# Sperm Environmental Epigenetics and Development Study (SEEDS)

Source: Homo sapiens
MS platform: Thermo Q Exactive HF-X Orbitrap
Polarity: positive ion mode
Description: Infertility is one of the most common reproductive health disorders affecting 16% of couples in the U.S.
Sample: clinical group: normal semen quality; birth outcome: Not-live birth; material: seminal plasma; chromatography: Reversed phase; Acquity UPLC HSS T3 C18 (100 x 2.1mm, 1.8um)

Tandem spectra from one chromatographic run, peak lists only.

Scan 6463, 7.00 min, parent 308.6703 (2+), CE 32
major: 86.096 / 129.102 / 130.087 / 147.113 / 215.139 / 243.134 / 260.197 / 502.324 | minor: 69.070 / 84.081 / 87.100 / 199.180 / 267.111 / 373.282 / 484.313 / 503.333

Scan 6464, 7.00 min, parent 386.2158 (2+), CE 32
major: 72.081 / 84.081 / 86.097 / 90.055 / 102.055 / 129.102 / 140.071 / 240.133 / 470.219 / 565.299 / 583.308 | minor: 55.055 / 63.958 / 74.060 / 84.045 / 86.120 / 134.511 / 139.089 / 183.147 / 184.341 / 185.093 / 185.165 / 189.125 / 197.165 / 234.956 / 236.633 / 240.089 / 302.780 / 327.691 / 386.218 / 584.313 / 682.373

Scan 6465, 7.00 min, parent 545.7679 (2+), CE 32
major: 120.081 / 249.123 / 267.134 / 398.706 / 399.207 / 614.264 / 824.402 | minor: 86.096 / 87.055 / 102.055 / 112.087 / 115.087 / 121.084 / 183.149 / 184.072 / 212.067 / 229.092 / 307.636 / 339.134 / 347.649 / 356.162 / 390.194 / 404.192 / 412.704 / 472.236 / 483.194 / 486.238 / 500.224 / 536.762 / 537.262 / 586.270 / 597.238 / 615.266 / 796.407 / 825.401

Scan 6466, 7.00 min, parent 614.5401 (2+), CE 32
major: 86.097 / 87.055 / 101.071 / 102.055 / 110.072 / 129.066 / 129.101 / 130.050 / 147.077 / 209.141 / 237.135 / 586.266 / 1028.518 | minor: 136.076 / 145.061 / 159.089 / 159.118 / 171.077 / 195.084 / 201.087 / 216.098 / 218.115 / 500.225 / 583.289 / 611.805 / 630.283 / 713.683 / 713.997 / 714.336 / 741.032 / 747.043 / 747.376 / 761.717 / 765.047 / 929.439 / 1000.525

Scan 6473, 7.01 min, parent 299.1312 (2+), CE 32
major: 281.052 / 283.039 / 285.026 / 301.059 | minor: 72.081 / 84.044 / 87.056 / 134.103 / 226.594 / 265.024 / 267.007 / 268.992 / 438.224

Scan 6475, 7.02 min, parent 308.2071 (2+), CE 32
major: 86.096 / 129.102 / 130.086 / 147.113 / 215.139 / 243.133 / 260.197 / 373.281 / 502.323 | minor: 69.070 / 84.081 / 87.100 / 102.056 / 199.180 / 308.210 / 484.316 / 503.322

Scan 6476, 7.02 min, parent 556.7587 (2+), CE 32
major: 556.759 | minor: 86.096 / 87.055 / 88.040 / 110.071 / 112.087 / 120.081 / 139.176 / 183.149 / 184.073 / 212.065 / 294.117 / 366.102 / 409.697 / 423.695 / 432.700 / 483.227 / 483.732 / 497.230 / 497.724 / 499.256 / 500.228 / 506.236 / 506.734 / 517.249 / 525.760 / 526.258 / 534.745 / 547.756 / 548.246 / 548.745 / 602.194 / 614.267 / 619.219 / 747.408 / 801.360

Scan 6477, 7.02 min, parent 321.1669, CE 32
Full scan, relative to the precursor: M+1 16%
major: 321.167 | minor: 302.780

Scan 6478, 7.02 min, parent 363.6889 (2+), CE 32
major: 84.081 / 86.096 / 110.071 / 122.071 / 136.076 / 150.067 / 165.054 / 167.092 / 178.061 / 182.081 / 195.087 / 234.149 / 241.143 / 297.184 / 315.196 / 319.142 / 319.239 / 333.205 / 336.674 / 341.126 / 345.216 / 345.679 / 346.189 / 354.683 / 376.162 / 424.257 / 509.278 / 527.288 | minor: 157.102 / 185.097 / 201.126 / 279.172 / 317.169 / 326.171 / 331.682 / 442.274

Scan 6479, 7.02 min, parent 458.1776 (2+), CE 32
major: 86.097 / 110.072 / 156.102 / 201.123 / 253.092 / 368.120 / 483.145 / 687.237 | minor: 88.039 / 141.102 / 183.114 / 202.126 / 229.119 / 340.122 / 688.240

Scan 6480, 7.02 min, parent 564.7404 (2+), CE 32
major: 110.071 / 411.167 / 443.274 / 489.280 / 528.293 / 533.727 / 534.224 / 542.730 / 543.229 / 546.301 / 555.738 / 556.232 / 564.741 / 568.207 | minor: 84.044 / 86.096 / 87.056 / 120.080 / 156.077 / 163.071 / 195.082 / 213.097 / 254.125 / 363.136 / 371.170 / 402.656 / 411.669 / 462.296 / 465.181 / 499.235 / 505.217 / 514.216 / 514.723 / 517.254 / 525.215 / 547.316

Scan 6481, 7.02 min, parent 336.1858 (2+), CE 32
major: 110.071 / 136.076 / 156.077 / 309.168 / 313.183 / 318.175 / 319.144 / 444.284 | minor: 66.025 / 83.177 / 91.054 / 119.049 / 137.079 / 159.115 / 201.127 / 205.122 / 213.642 / 272.300 / 299.200 / 301.128 / 304.177 / 304.678 / 318.678 / 462.298 / 472.272 / 490.287

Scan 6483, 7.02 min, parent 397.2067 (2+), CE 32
major: 84.081 / 129.102 / 481.582

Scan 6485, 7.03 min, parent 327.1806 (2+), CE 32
major: 110.071 / 272.171 / 281.174 / 295.173 / 295.673 / 304.178 / 304.680 / 318.177 / 327.182 | minor: 91.054 / 98.984 / 103.054 / 107.050 / 109.064 / 131.049 / 137.046 / 263.165 / 263.667 / 272.671 / 281.677 / 286.168 / 302.786 / 318.677 / 332.220 / 350.238 / 434.269 / 480.283

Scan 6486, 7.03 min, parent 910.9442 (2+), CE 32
major: 326.171 / 691.821 / 692.316 / 902.423 / 910.933 / 1382.604 / 1383.605 | minor: 129.102 / 187.144 / 197.130 / 216.098 / 225.122 / 295.140 / 308.161 / 313.150 / 332.197 / 393.250 / 411.261 / 421.246 / 439.256 / 442.193 / 547.282 / 590.279 / 625.793 / 683.305 / 683.798 / 684.337 / 692.806 / 836.349 / 844.920 / 845.417 / 901.944 / 902.921 / 903.416 / 1179.561 / 1365.609

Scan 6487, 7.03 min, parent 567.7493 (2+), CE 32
major: 110.071 / 268.101 / 528.207 / 535.730 / 536.222 / 536.725 / 537.226 / 545.727 / 550.221 / 558.741 / 559.240 / 567.749 | minor: 84.045 / 84.081 / 86.097 / 87.055 / 120.081 / 129.103 / 251.073 / 254.126 / 294.119 / 366.101 / 420.668 / 499.231 / 508.220 / 517.247 / 527.711 / 528.718 / 546.227 / 548.742 / 549.240 / 549.721 / 557.746 / 558.234 / 559.733 / 805.363

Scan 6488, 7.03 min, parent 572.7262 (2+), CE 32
major: 86.096 / 87.056 / 110.072 / 120.081 / 183.150 / 254.125 / 308.040 / 404.644 / 425.665 / 426.163 / 439.667 / 448.180 / 454.690 / 481.150 / 490.688 / 495.695 / 499.202 / 499.701 / 500.207 / 513.195 / 517.249 / 522.206 / 541.715 / 542.210 / 550.211 / 550.714 / 551.217 / 563.720 / 564.216 / 572.730 / 584.180 | minor: 84.044 / 417.159 / 425.164 / 447.670 / 528.691

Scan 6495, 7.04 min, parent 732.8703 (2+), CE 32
major: 101.071 / 119.082 / 129.102 / 130.050 / 136.076 / 147.076 / 195.077 / 208.109 / 209.092 / 217.082 / 226.119 / 227.067 / 230.114 / 243.144 / 244.093 / 245.077 / 261.120 / 278.114 / 328.113 / 345.140 / 358.161 / 389.211 / 474.183 / 486.225 / 503.254 / 587.267 / 649.293 / 666.321 / 682.344 / 700.351 / 724.359 / 732.872 / 765.389 / 799.422 / 878.474 / 1235.627

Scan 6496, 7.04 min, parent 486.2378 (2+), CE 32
major: 70.065 / 84.044 / 84.081 / 86.097 / 87.055 / 88.039 / 110.072 / 120.081 / 129.102 / 136.075 / 156.077 / 183.150 / 201.124 / 398.707 / 399.207 / 472.237 / 500.224 / 571.663 / 571.992 / 614.268 | minor: 74.060 / 112.088 / 115.087 / 141.102 / 356.161 / 390.195 / 412.701 / 455.231 / 463.734 / 477.721 / 565.979 / 566.320 / 572.325 / 597.241 / 761.334 / 824.402

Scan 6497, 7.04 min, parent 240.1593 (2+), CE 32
major: 55.054 / 61.038 / 81.070 / 84.081 / 99.080 / 181.915 / 182.117 / 222.149 / 226.045 / 227.021 / 229.000 / 234.151 / 242.039 / 319.236 / 363.226 / 364.228 | minor: 118.921

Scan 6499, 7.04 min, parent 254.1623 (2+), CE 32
major: 72.081 / 81.070 / 99.081 / 114.103 / 120.081 / 236.152 / 245.159 / 288.195 / 347.245 | minor: 58.597 / 69.280 / 70.065 / 79.055 / 129.103 / 186.127 / 223.159 / 240.939 / 289.199 / 302.828

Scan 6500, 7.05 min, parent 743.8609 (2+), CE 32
major: 119.082 / 743.865 | minor: 110.072 / 129.103 / 130.049 / 136.076 / 147.076 / 195.076 / 212.103 / 227.068 / 230.114 / 244.093 / 245.079 / 261.120 / 283.099 / 345.139 / 474.180 / 525.240 / 529.281 / 640.346 / 642.352 / 670.834 / 671.315 / 688.306 / 735.349 / 735.839 / 753.413 / 771.421 / 787.368 / 900.459 / 901.461 / 1013.558 / 1142.568 / 1226.602 / 1257.616 / 1258.610

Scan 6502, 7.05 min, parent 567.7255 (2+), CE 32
major: 84.045 / 86.097 / 110.072 / 120.081 / 268.103 / 366.103 / 508.219 / 517.240 / 527.705 / 528.211 / 535.731 / 536.232 / 536.727 / 537.223 / 545.732 / 546.231 / 549.724 / 550.226 / 558.743 / 559.243 | minor: 87.055 / 129.102 / 185.165 / 251.077 / 254.125 / 294.121 / 508.717 / 528.717 / 541.207 / 545.231 / 548.744 / 549.249 / 550.726 / 557.746 / 559.740 / 805.355

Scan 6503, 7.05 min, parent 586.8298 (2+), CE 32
major: 84.044 / 84.081 / 86.096 / 101.071 / 102.055 / 110.072 / 112.087 / 119.081 / 120.081 / 129.103 / 130.050 / 131.118 / 136.076 / 163.071 / 195.081 / 215.139 / 225.125 / 230.114 / 231.099 / 242.150 / 243.145 / 245.077 / 261.157 / 275.141 / 345.140 / 358.163 / 360.136 / 360.226 / 474.188 / 500.221 / 569.255 / 577.817 / 578.321 / 707.335 / 931.511 / 932.491

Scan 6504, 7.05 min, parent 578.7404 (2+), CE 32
major: 84.044 / 86.097 / 110.071 / 136.076 / 209.139 / 237.125 / 268.102 / 569.735 / 578.739 / 682.315 | minor: 83.061 / 84.081 / 93.045 / 101.071 / 111.075 / 120.081 / 129.102 / 137.079 / 164.118 / 165.054 / 182.081 / 201.124 / 238.129 / 253.093 / 334.153 / 402.178 / 511.994 / 547.717 / 556.729 / 570.235 / 573.765 / 574.217 / 616.272 / 667.307 / 682.642 / 827.344

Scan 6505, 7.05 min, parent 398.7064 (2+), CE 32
major: 70.065 / 86.097 / 87.055 / 110.072 / 115.087 / 155.118 / 390.193 / 398.707 / 500.252 | minor: 81.070 / 84.081 / 88.040 / 138.092 / 147.008 / 155.092 / 183.115 / 195.077 / 201.124 / 339.134 / 347.648 / 381.683 / 390.700 / 538.185 / 580.212 / 582.824 / 597.261 / 614.266 / 670.088

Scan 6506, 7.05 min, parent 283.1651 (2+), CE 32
major: 51.649 / 60.214 / 63.813 / 63.938 / 85.030 / 110.071 / 153.366 / 229.343 / 285.008 / 301.057 / 302.784 / 347.111 / 513.923

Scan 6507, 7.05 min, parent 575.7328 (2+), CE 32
major: 84.045 / 84.081 / 86.096 / 101.071 / 102.056 / 110.072 / 120.081 / 129.102 / 136.075 / 187.144 / 237.133 / 268.102 / 521.211 / 553.711 / 554.219 / 566.728 / 568.209 / 575.735 | minor: 142.087 / 164.117 / 181.062 / 195.082 / 201.125 / 209.141 / 211.948 / 524.211 / 536.206 / 544.713 / 545.203 / 557.293 / 562.671 / 567.223 / 569.210 / 607.044 / 770.343 / 776.041

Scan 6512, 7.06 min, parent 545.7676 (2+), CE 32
major: 120.081 / 267.133 / 398.706 / 399.208 / 404.190 / 412.701 / 500.224 / 597.235 / 614.265 / 796.407 / 824.401 / 825.401 | minor: 86.096 / 87.055 / 112.087 / 115.086 / 121.084 / 183.149 / 229.094 / 249.123 / 307.634 / 339.136 / 342.165 / 347.649 / 356.161 / 390.193 / 463.727 / 472.240 / 477.722 / 486.237 / 536.764 / 537.265 / 580.214 / 586.268 / 615.264 / 797.404

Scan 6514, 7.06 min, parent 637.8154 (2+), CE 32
major: 101.071 / 102.055 / 110.071 / 129.067 / 129.102 / 130.050 / 131.053 / 132.102 / 141.066 / 145.061 / 147.077 / 148.080 / 159.079 / 187.073 / 202.083 / 216.097 / 242.150 / 243.134 / 244.130 / 330.164 / 637.810 / 928.443 | minor: 111.074 / 136.076 / 159.117 / 195.084 / 197.128 / 218.113 / 226.119 / 260.160 / 347.193 / 355.164 / 572.273 / 629.308 / 771.390 / 777.390

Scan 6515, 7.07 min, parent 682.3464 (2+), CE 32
major: 101.071 / 102.055 / 110.071 / 129.102 / 130.050 / 136.076 / 147.077 / 201.124 / 682.348 / 804.371 / 804.705 | minor: 120.081 / 156.077 / 183.116 / 186.124 / 195.083 / 198.125 / 209.138 / 216.097 / 237.134 / 243.141 / 274.097 / 288.547 / 296.198 / 325.154 / 666.298 / 667.325 / 673.345 / 677.588 / 711.855 / 804.024 / 805.378

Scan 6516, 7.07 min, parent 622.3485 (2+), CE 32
major: 86.096 / 101.071 / 102.055 / 129.102 / 147.113 / 185.165 / 213.089 / 213.160 / 226.119 / 231.098 / 241.083 / 242.150 / 259.092 / 261.155 / 332.193 / 341.218 / 360.142 / 431.263 / 471.172 / 507.267 / 507.763 / 516.272 / 516.771 / 544.346 / 613.343 / 613.837 / 622.343 / 673.387 / 802.428 / 903.479 / 904.478 / 1014.516 / 1031.538 / 1032.547 | minor: 130.086 / 203.101

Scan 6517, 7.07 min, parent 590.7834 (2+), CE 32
major: 84.045 / 84.081 / 86.097 / 101.071 / 102.055 / 110.071 / 113.071 / 129.102 / 136.076 / 141.066 / 156.077 / 159.076 / 187.071 / 201.124 / 212.140 / 237.125 / 240.135 / 497.261 / 497.765 / 568.789 / 569.288 / 594.337 / 669.328 / 722.400 / 723.399 / 798.377 / 821.469 / 878.487 / 897.436 / 898.444 / 993.511 / 994.531 | minor: 226.118 / 560.276 / 705.377 / 760.373

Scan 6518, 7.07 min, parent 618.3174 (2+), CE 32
major: 86.096 / 129.102 / 136.076 / 181.061 / 217.082 / 226.120 / 243.145 / 245.077 / 358.161 / 389.208 / 471.246 / 503.253 / 666.320 / 765.390 | minor: 102.055 / 130.050 / 147.076 / 185.165 / 199.072 / 199.181 / 208.109 / 209.092 / 227.175 / 235.145 / 246.079 / 261.120 / 278.113 / 330.167 / 359.163 / 406.208 / 570.313 / 649.296 / 667.324 / 748.363 / 766.391 / 878.474

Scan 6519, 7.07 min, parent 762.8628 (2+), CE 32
major: 110.072 / 129.102 / 136.076 / 187.108 / 193.098 / 195.083 / 202.082 / 216.097 / 219.134 / 221.093 / 240.138 / 329.186 / 355.162 / 465.166 / 621.264 / 626.814 / 644.798 / 645.283 / 653.797 / 654.312 / 655.316 / 696.346 / 710.342 / 710.821 / 718.703 / 722.031 / 722.362 / 728.034 / 728.365 / 753.869 / 754.364 / 757.373 / 1016.473 / 1087.533 / 1091.518 / 1115.551

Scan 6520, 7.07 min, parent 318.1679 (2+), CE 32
major: 64.256 / 110.071 / 156.077 / 215.714 / 218.871 / 220.887 / 221.105 / 248.900 / 249.097 / 267.107 / 285.120 / 297.186 / 322.953 / 633.360

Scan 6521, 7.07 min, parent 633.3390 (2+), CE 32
major: 101.071 / 110.071 / 185.165 / 633.340 | minor: 102.055 / 120.081 / 129.066 / 129.102 / 130.050 / 130.087 / 131.119 / 136.075 / 147.077 / 147.113 / 195.087 / 201.124 / 202.084 / 213.160 / 261.157 / 518.754 / 527.264 / 565.297 / 567.272 / 583.805 / 624.328 / 694.338 / 695.356 / 776.727 / 907.441 / 908.424 / 925.466 / 926.461 / 1035.513 / 1036.490 / 1053.533 / 1054.535

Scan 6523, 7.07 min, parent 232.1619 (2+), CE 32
major: 55.055 / 69.070 / 81.070 / 84.081 / 84.961 / 85.029 / 86.096 / 93.069 / 100.113 / 143.071 / 145.118 / 152.125 / 165.116 / 166.123 / 167.112 / 173.051 / 173.081 / 174.123 / 183.912 / 185.928 / 187.167 / 188.117 / 188.620 / 199.943 / 200.152 / 201.044 / 201.163 / 201.923 / 202.134 / 213.958 / 214.154 / 217.954 / 223.156 / 347.266 / 391.261 | minor: 58.065

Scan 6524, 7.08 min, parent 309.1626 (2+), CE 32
major: 51.589 / 52.402 / 80.815 / 89.816 / 95.086 / 100.942 / 110.072 / 115.438 / 156.077 / 176.082 / 190.874 / 198.411 / 201.132 / 206.869 / 208.885 / 218.870 / 221.105 / 225.579 / 249.101 / 250.104 / 262.897 / 267.109 / 285.119 / 291.147 / 297.183 / 302.764

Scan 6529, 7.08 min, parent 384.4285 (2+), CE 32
major: 86.096 / 110.071 / 121.316 / 121.338 / 156.075 / 190.874 / 202.873 / 203.881 / 208.098 / 218.868 / 220.882 / 225.097 / 240.593 / 252.071 / 294.957 / 304.619 / 327.132 / 368.412 / 368.916
